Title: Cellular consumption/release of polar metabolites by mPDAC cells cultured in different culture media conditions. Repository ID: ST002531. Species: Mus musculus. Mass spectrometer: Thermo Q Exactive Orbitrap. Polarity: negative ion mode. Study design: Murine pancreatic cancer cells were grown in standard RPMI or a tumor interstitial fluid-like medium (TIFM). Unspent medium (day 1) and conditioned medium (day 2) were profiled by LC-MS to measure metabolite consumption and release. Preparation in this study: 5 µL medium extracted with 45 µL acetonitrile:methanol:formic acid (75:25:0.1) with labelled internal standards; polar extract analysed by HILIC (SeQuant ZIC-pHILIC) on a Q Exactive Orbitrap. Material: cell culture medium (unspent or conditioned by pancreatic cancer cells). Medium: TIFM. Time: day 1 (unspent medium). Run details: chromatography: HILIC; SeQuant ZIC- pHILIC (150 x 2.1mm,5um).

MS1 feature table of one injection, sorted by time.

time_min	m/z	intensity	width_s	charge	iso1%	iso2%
6.19	136.108	1.1e5	14	-	-	-
6.19	423.936	9.1e4	12	-	-	-
6.19	92.029	9.1e4	20	-	-	-
6.19	114.025	7.1e4	18	-	-	-
6.19	132.036	6.8e4	15	-	-	-
6.19	135.046	6.7e4	14	-	-	-
6.19	86.161	6.5e4	21	-	-	-
6.19	159.420	5.0e4	17	-	-	-
6.19	201.059	4.5e4	18	-	-	-
6.19	384.522	4.1e4	13	-	-	-
6.19	287.174	3.9e4	12	-	-	-
6.19	271.319	3.8e4	20	-	-	-
6.19	220.010	3.7e4	14	-	-	-
6.19	179.058	3.7e4	13	-	-	-
6.19	294.402	3.7e4	21	-	-	-
6.19	221.007	3.6e4	14	-	-	-
6.19	115.999	3.5e4	11	-	-	-
6.19	188.418	3.5e4	22	-	-	-
6.19	216.295	3.4e4	20	-	-	-
6.19	133.925	3.3e4	14	-	-	-
6.19	121.235	3.2e4	12	-	-	-
6.19	74.229	3.0e4	9	-	-	-
6.19	184.704	3.0e4	22	-	-	-
6.19	128.692	2.9e4	19	-	-	-
6.19	149.316	2.9e4	19	-	-	-
6.19	71.795	2.9e4	19	-	-	-
6.19	301.904	2.8e4	22	-	-	-
6.19	160.951	2.6e4	21	-	-	-
6.19	146.692	2.6e4	15	-	-	-
6.19	237.872	2.4e4	20	-	-	-
6.21	92.026	2.2e5	14	-	-	-
6.21	118.032	2.0e5	18	-	-	-
6.21	92.039	1.6e5	11	-	-	-
6.21	211.010	1.4e5	20	-	-	-
6.21	136.042	1.2e5	19	-	-	-
6.21	92.045	9.7e4	17	-	-	-
6.21	80.012	9.3e4	63	-	-	-
6.21	92.040	9.2e4	9	-	-	-
6.21	159.476	5.9e4	18	-	-	-
6.21	182.068	5.3e4	13	-	-	-
6.21	753.667	4.1e4	19	-	-	-
6.21	350.361	4.1e4	20	-	-	-
6.21	195.068	4.0e4	17	-	-	-
6.21	250.850	3.9e4	17	-	-	-
6.21	125.901	3.6e4	25	-	-	-
6.21	469.731	3.2e4	12	-	-	-
6.21	168.752	3.2e4	17	-	-	-
6.21	169.818	3.0e4	11	-	-	-
6.21	227.529	3.0e4	13	-	-	-
6.21	312.354	3.0e4	21	-	-	-
6.21	197.527	2.8e4	18	-	-	-
6.21	74.844	2.3e4	9	-	-	-
6.21	79.106	2.2e4	11	-	-	-
6.23	166.959	6.7e4	38	-	-	-
6.23	96.986	5.8e4	103	-	-	-
6.23	159.537	5.3e4	15	-	-	-
6.23	463.681	4.1e4	5	-	-	-
6.23	144.137	3.7e4	15	-	-	-
6.23	115.603	3.2e4	20	-	-	-
6.23	85.216	3.1e4	6	-	-	-
6.23	360.117	2.9e4	19	-	-	-
6.23	136.087	2.9e4	21	-	-	-
6.23	264.922	2.8e4	22	-	-	-
6.23	165.602	2.7e4	20	-	-	-
6.23	107.594	2.6e4	13	-	-	-
6.23	74.226	2.5e4	8	-	-	-
6.23	74.246	2.1e4	18	-	-	-
6.25	89.018	1.3e5	19	-	-	-
6.25	130.094	1.3e5	14	-	-	-
6.25	89.019	1.2e5	18	-	-	-
6.25	215.067	6.8e4	7	-	-	-
6.25	83.431	3.8e4	18	-	-	-
6.25	228.934	3.4e4	14	-	-	-
6.25	109.795	3.3e4	18	-	-	-
6.25	469.742	3.1e4	14	-	-	-
6.25	85.207	2.8e4	8	-	-	-
6.25	256.743	2.8e4	24	-	-	-
6.25	668.716	2.6e4	12	-	-	-
6.27	193.000	1.0e5	20	-	-	-
6.27	170.041	8.0e4	24	-	-	-
6.27	553.743	4.5e4	7	-	-	-
6.27	210.014	3.8e4	18	-	-	-
6.27	329.118	3.2e4	7	-	-	-
6.27	159.417	2.9e4	11	-	-	-
6.27	411.492	2.4e4	13	-	-	-
6.29	523.370	4.6e4	13	-	-	-
6.29	162.539	3.8e4	14	-	-	-
6.29	211.732	2.6e4	8	-	-	-
6.29	74.025	2.4e4	24	-	-	-
6.29	391.911	2.4e4	14	-	-	-
6.29	329.088	2.1e4	12	-	-	-
6.30	90.019	4.1e4	22	-	-	-
6.32	221.014	2.5e5	8	-	-	-
6.32	115.921	2.6e4	12	-	-	-
6.34	350.863	2.6e4	15	-	-	-
6.34	104.004	2.1e4	13	-	-	-
6.36	101.982	4.6e4	21	-	-	-
6.38	209.951	9.6e4	10	-	-	-
6.38	243.901	6.2e4	8	-	-	-
6.38	92.046	2.7e4	5	-	-	-
6.38	274.883	2.1e4	15	-	-	-
6.38	145.972	2.0e4	17	-	-	-
6.40	357.941	3.7e4	11	-	-	-
6.40	148.971	3.0e4	14	-	-	-
6.42	237.952	2.2e5	28	-	-	-
6.42	264.111	1.2e5	17	-	-	-
6.42	124.985	7.6e4	14	-	-	-
6.42	204.089	5.6e4	17	-	-	-
6.42	295.923	4.7e4	25	-	-	-
6.42	339.930	4.4e4	18	-	-	-
6.42	161.915	3.6e4	15	-	-	-
6.42	233.976	2.6e4	14	-	-	-
6.42	94.988	2.4e4	38	-	-	-
6.42	91.023	2.2e4	24	-	-	-
6.42	268.948	2.1e4	7	-	-	-
6.44	160.099	1.1e5	15	-	-	-
6.44	158.120	7.3e4	15	-	-	-
6.44	348.094	4.5e4	13	-	-	-
6.44	315.930	4.2e4	27	-	-	-
6.44	150.922	3.6e4	20	-	-	-
6.44	159.537	1.9e4	11	-	-	-
6.46	202.110	9.4e4	17	-	-	-
6.46	157.978	4.7e4	27	-	-	-
6.48	314.933	6.7e4	25	-	-	-
6.48	130.083	4.6e4	8	-	-	-
6.48	423.927	2.8e4	5	-	-	-
6.50	94.978	5.9e4	13	-	-	-
6.50	143.073	2.3e4	21	-	-	-
6.52	96.978	2.1e5	101	-	-	-
6.52	115.005	3.4e4	25	-	-	-
6.52	215.067	2.7e4	6	-	-	-
6.52	139.977	2.6e4	32	-	-	-
6.52	130.072	2.3e4	15	-	-	-
6.52	130.100	2.3e4	10	-	-	-
6.54	165.080	2.6e4	10	-	-	-
6.56	356.174	2.8e4	27	-	-	-
6.58	131.085	3.1e4	14	-	-	-
6.58	157.125	2.3e4	40	-	-	-
6.58	155.007	1.9e4	14	-	-	-
6.60	91.041	2.9e4	42	-	-	-
6.60	662.407	2.0e4	13	-	-	-
6.60	201.115	2.0e4	31	-	-	-
6.62	136.109	1.1e5	14	-	-	-
6.62	130.083	7.6e4	11	-	-	-
6.62	130.093	7.0e4	12	-	-	-
6.62	304.055	6.5e4	14	-	-	-
6.62	300.123	6.2e4	32	1	20	-
6.62	130.095	3.5e4	9	-	-	-
6.62	128.998	3.0e4	36	-	-	-
6.62	637.882	2.8e4	8	-	-	-
6.64	130.104	2.9e4	10	-	-	-
6.64	149.996	2.9e4	32	-	-	-
6.64	130.076	2.8e4	6	-	-	-
6.64	94.973	2.5e4	9	-	-	-
6.64	188.976	2.4e4	11	-	-	-
6.64	153.007	2.3e4	27	-	-	-
6.64	88.041	2.0e4	19	-	-	-
6.64	226.077	2.0e4	14	-	-	-
6.66	131.085	2.8e4	6	-	-	-
6.66	388.143	2.7e4	10	-	-	-
6.68	152.004	1.1e5	27	-	-	-
6.68	134.083	5.9e4	12	-	-	-
6.68	91.032	2.7e4	11	-	-	-
6.68	288.988	2.5e4	15	-	-	-
6.70	139.020	1.2e5	14	-	-	-
6.70	270.067	3.7e4	13	-	-	-
6.70	268.072	2.9e4	11	-	-	-
6.70	406.138	2.2e4	14	-	-	-
6.70	134.974	2.2e4	38	-	-	-
6.70	212.061	1.9e4	11	-	-	-
6.72	334.060	1.0e5	14	-	-	-
6.72	166.083	9.1e4	27	-	-	-
6.72	384.156	6.4e4	12	1	29	-
6.72	77.015	5.2e4	34	-	-	-
6.72	289.058	4.1e4	17	-	-	-
6.72	167.059	2.5e4	12	-	-	-
6.72	292.202	2.3e4	32	-	-	-
6.72	535.157	2.2e4	12	-	-	-
6.72	127.898	2.2e4	71	-	-	-
6.72	189.079	2.2e4	38	-	-	-
6.72	340.050	2.0e4	17	-	-	-
6.74	76.971	1.8e5	45	-	-	-
6.74	139.027	4.1e4	21	-	-	-
6.74	257.927	2.3e4	38	-	-	-
6.74	196.049	2.3e4	31	-	-	-
6.74	468.138	2.1e4	13	-	-	-
6.74	523.379	2.0e4	38	-	-	-
6.76	116.036	1.2e5	23	-	-	-
6.76	185.966	3.6e4	7	-	-	-
6.76	199.002	2.9e4	44	-	-	-
6.76	85.005	2.2e4	76	-	-	-
6.76	449.028	2.2e4	15	-	-	-
6.78	126.906	1.5e5	20	-	-	-
6.78	351.059	4.2e4	21	-	-	-
6.78	111.010	1.9e4	31	-	-	-
6.80	131.036	3.9e4	25	-	-	-
6.80	81.046	2.0e4	43	-	-	-
6.82	133.046	5.7e4	35	-	-	-
6.82	128.031	3.2e4	6	-	-	-
6.82	753.664	2.6e4	12	-	-	-
6.82	220.938	2.4e4	42	-	-	-
6.82	293.046	2.3e4	14	-	-	-
6.84	329.051	2.3e4	19	-	-	-
6.84	331.001	2.0e4	10	-	-	-
6.84	191.033	2.0e4	15	-	-	-
6.84	159.534	1.9e4	6	-	-	-
6.86	94.985	5.2e4	13	-	-	-
6.86	323.011	4.5e4	14	-	-	-
6.86	399.990	3.4e4	14	-	-	-
6.86	188.038	2.5e4	18	-	-	-
6.86	401.136	2.4e4	13	-	-	-
6.88	324.008	5.3e4	15	-	-	-
6.88	244.034	4.2e4	17	-	-	-
6.88	239.061	2.5e4	19	-	-	-
6.88	265.059	2.2e4	11	-	-	-
6.90	377.051	7.2e4	15	1	16	-
6.90	94.992	2.4e4	32	-	-	-
6.90	162.079	2.2e4	45	-	-	-
6.92	128.031	6.7e4	14	-	-	-
6.92	225.066	6.0e4	17	-	-	-
6.94	153.062	5.0e4	17	-	-	-
6.94	184.970	2.8e4	52	-	-	-
6.94	637.910	2.4e4	10	-	-	-
6.96	233.926	2.4e4	27	-	-	-
6.96	149.044	2.3e4	14	-	-	-
6.96	299.072	2.0e4	13	-	-	-
6.98	273.885	9.4e4	72	-	-	-
7.00	76.971	1.5e5	19	-	-	-
7.00	270.891	3.5e4	24	-	-	-
7.00	158.062	3.1e4	17	-	-	-
7.02	94.985	4.3e4	18	-	-	-
7.02	133.068	3.5e4	6	-	-	-
7.02	128.051	2.3e4	7	-	-	-
7.02	128.022	2.2e4	7	-	-	-
7.02	329.978	2.2e4	18	-	-	-
7.04	105.003	3.2e4	11	-	-	-
7.04	309.024	3.1e4	28	-	-	-
7.04	133.015	2.4e4	50	-	-	-
7.04	113.025	2.1e4	41	-	-	-
7.06	159.533	2.1e4	79	-	-	-
7.06	865.164	2.1e4	25	-	-	-
7.08	195.907	2.5e5	77	-	-	-
7.08	78.919	2.8e4	24	-	-	-
7.10	192.913	8.3e4	78	-	-	-
7.10	423.936	5.3e4	6	-	-	-
7.10	93.008	2.3e4	16	-	-	-
7.10	462.975	2.1e4	24	-	-	-
7.12	128.031	1.1e5	7	-	-	-
7.12	143.917	6.3e4	46	-	-	-
7.12	586.758	1.9e4	8	-	-	-
7.14	160.028	1.9e5	29	-	-	-
7.14	232.979	5.2e4	24	-	-	-
7.14	115.034	4.3e4	30	-	-	-
7.14	176.896	2.6e4	37	-	-	-
7.16	379.981	1.5e5	29	-	-	-
7.16	133.068	4.6e4	18	-	-	-
7.16	131.046	4.1e4	13	-	-	-
7.16	133.064	3.8e4	14	-	-	-
7.16	385.997	3.8e4	24	-	-	-
7.16	637.889	3.5e4	28	-	-	-
7.16	128.050	3.1e4	11	-	-	-
7.16	334.965	2.7e4	7	-	-	-
7.16	121.030	2.1e4	64	-	-	-
7.18	133.048	2.0e5	22	-	-	-
7.18	328.978	1.4e5	32	-	-	-
7.18	304.000	9.7e4	28	-	-	-
7.18	306.016	8.1e4	26	-	-	-
7.18	133.041	5.0e4	10	-	-	-
7.18	133.039	4.4e4	25	-	-	-
7.18	138.371	3.8e4	24	-	-	-
7.18	121.005	3.3e4	13	-	-	-
7.18	188.419	3.0e4	10	-	-	-
7.18	196.912	2.5e4	77	-	-	-
7.18	195.028	2.2e4	23	-	-	-
7.18	266.110	2.0e4	11	-	-	-
7.18	256.126	2.0e4	12	-	-	-
7.20	284.079	4.8e4	13	-	-	-
7.20	217.036	3.2e4	17	-	-	-
7.20	137.992	3.1e4	40	-	-	-
7.20	133.925	2.3e4	23	-	-	-
7.20	271.320	2.2e4	22	-	-	-
7.20	212.019	2.1e4	19	-	-	-
7.20	224.234	2.0e4	8	-	-	-
7.22	309.017	1.6e5	31	-	-	-
7.22	201.115	8.6e4	34	-	-	-
7.22	150.018	4.5e4	24	-	-	-
7.22	227.962	3.3e4	13	-	-	-
7.22	406.956	2.5e4	29	-	-	-
7.22	159.529	2.4e4	13	-	-	-
7.22	523.372	2.4e4	22	-	-	-
7.22	112.024	2.4e4	18	-	-	-
7.22	294.399	2.2e4	20	-	-	-
7.24	267.113	2.4e5	17	-	-	-
7.24	308.019	2.1e5	28	-	-	-
7.24	134.050	1.1e5	16	-	-	-
7.24	257.080	8.2e4	16	-	-	-
7.24	201.041	7.4e4	16	-	-	-
7.24	155.035	7.4e4	24	-	-	-
7.24	224.025	5.9e4	18	-	-	-
7.24	129.033	5.8e4	18	-	-	-
7.24	289.096	4.3e4	16	-	-	-
7.24	196.024	3.6e4	14	-	-	-
7.24	223.023	2.8e4	8	-	-	-
7.24	114.935	2.7e4	35	-	-	-
7.24	381.978	2.5e4	23	-	-	-
7.24	371.124	2.0e4	6	-	-	-
7.24	144.013	1.9e4	19	-	-	-
7.26	384.998	2.2e5	31	-	-	-
7.26	303.003	1.3e5	30	1	20	-
7.26	288.086	9.0e4	17	-	-	-
7.26	128.040	8.2e4	18	-	-	-
7.26	93.009	7.8e4	16	-	-	-
7.26	133.069	6.9e4	7	-	-	-
7.26	128.051	4.5e4	11	-	-	-
7.26	133.036	4.0e4	8	-	-	-
7.26	124.008	2.9e4	13	-	-	-
7.26	128.022	2.7e4	16	-	-	-
7.28	133.059	1.6e5	6	-	-	-
7.28	229.042	8.7e4	29	-	-	-
7.28	142.984	4.4e4	23	-	-	-
7.28	662.393	2.3e4	11	-	-	-
7.28	133.030	2.2e4	24	-	-	-
7.30	128.042	8.0e4	7	-	-	-
7.30	159.471	4.4e4	17	-	-	-
7.30	637.873	3.5e4	17	-	-	-
7.30	366.987	2.8e4	23	-	-	-
7.30	361.970	2.8e4	24	-	-	-
7.32	133.074	3.2e4	17	-	-	-
7.32	553.762	2.5e4	7	-	-	-
7.32	386.994	2.4e4	30	-	-	-
7.32	128.056	2.1e4	13	-	-	-
7.32	211.099	2.0e4	11	-	-	-
7.34	326.911	4.2e4	16	-	-	-
7.34	244.961	3.1e4	14	-	-	-
7.34	128.054	2.7e4	24	-	-	-
7.34	230.969	2.4e4	17	-	-	-
7.34	156.067	2.0e4	25	-	-	-
7.36	297.000	1.0e5	36	-	-	-
7.36	138.989	8.6e4	96	-	-	-
7.36	163.083	5.6e4	13	-	-	-
7.36	228.972	5.5e4	38	-	-	-
7.36	404.889	2.4e4	16	-	-	-
7.36	93.997	2.2e4	6	-	-	-
7.38	194.098	6.4e4	10	-	-	-
7.38	141.987	5.4e4	22	-	-	-
7.38	219.965	4.8e4	17	-	-	-
7.38	80.975	3.2e4	22	-	-	-
7.38	130.985	2.6e4	22	-	-	-
7.38	242.963	2.3e4	97	-	-	-
7.38	202.671	2.0e4	7	-	-	-
7.40	361.041	1.2e5	11	1	19	-
7.40	256.088	5.1e4	24	-	-	-
7.40	220.962	3.2e4	16	-	-	-
7.40	200.954	3.2e4	13	-	-	-
7.40	168.974	2.2e4	34	-	-	-
7.40	368.064	2.1e4	8	-	-	-
7.40	238.111	2.0e4	32	-	-	-
7.40	118.967	2.0e4	20	-	-	-
7.42	84.991	1.9e5	23	-	-	-
7.42	112.987	1.2e5	13	-	-	-
7.42	146.047	6.3e4	18	-	-	-
7.42	128.982	5.4e4	13	-	-	-
7.42	278.932	5.3e4	17	-	-	-
7.42	152.979	4.3e4	17	-	-	-
7.42	330.864	2.7e4	25	-	-	-
7.42	107.017	2.5e4	25	-	-	-
7.42	178.967	2.4e4	16	-	-	-
7.44	149.048	2.4e5	8	-	-	-
7.44	88.005	1.3e5	32	-	-	-
7.44	190.957	5.8e4	17	-	-	-
7.44	79.031	5.0e4	32	-	-	-
7.44	108.008	2.8e4	26	-	-	-
7.46	119.036	1.0e5	8	-	-	-
7.46	137.037	9.9e4	8	-	-	-
7.46	151.064	6.3e4	10	-	-	-
7.46	323.015	6.2e4	10	-	-	-
7.46	131.037	4.7e4	7	-	-	-
7.46	159.060	4.1e4	7	-	-	-
7.46	123.990	3.7e4	7	-	-	-
7.46	296.943	2.5e4	17	-	-	-
7.46	351.863	2.3e4	37	-	-	-
7.48	136.041	7.9e4	25	-	-	-
7.48	274.883	5.0e4	37	-	-	-
7.48	150.964	3.9e4	6	-	-	-
7.48	173.083	3.7e4	13	-	-	-
7.48	144.031	2.9e4	8	-	-	-
7.48	114.020	2.7e4	13	-	-	-
7.48	314.933	2.4e4	36	-	-	-
7.48	176.004	2.1e4	7	-	-	-
7.48	179.078	2.0e4	6	-	-	-
7.50	76.971	1.4e5	8	-	-	-
7.50	124.992	1.3e5	8	-	-	-
7.50	313.934	1.1e5	37	-	-	-
7.50	210.933	8.1e4	40	-	-	-
7.50	196.905	7.7e4	74	-	-	-
7.50	135.946	6.0e4	48	-	-	-
7.50	179.087	3.9e4	12	-	-	-
7.50	115.004	3.3e4	10	-	-	-
7.50	256.929	2.9e4	23	-	-	-
7.50	189.042	2.7e4	8	-	-	-
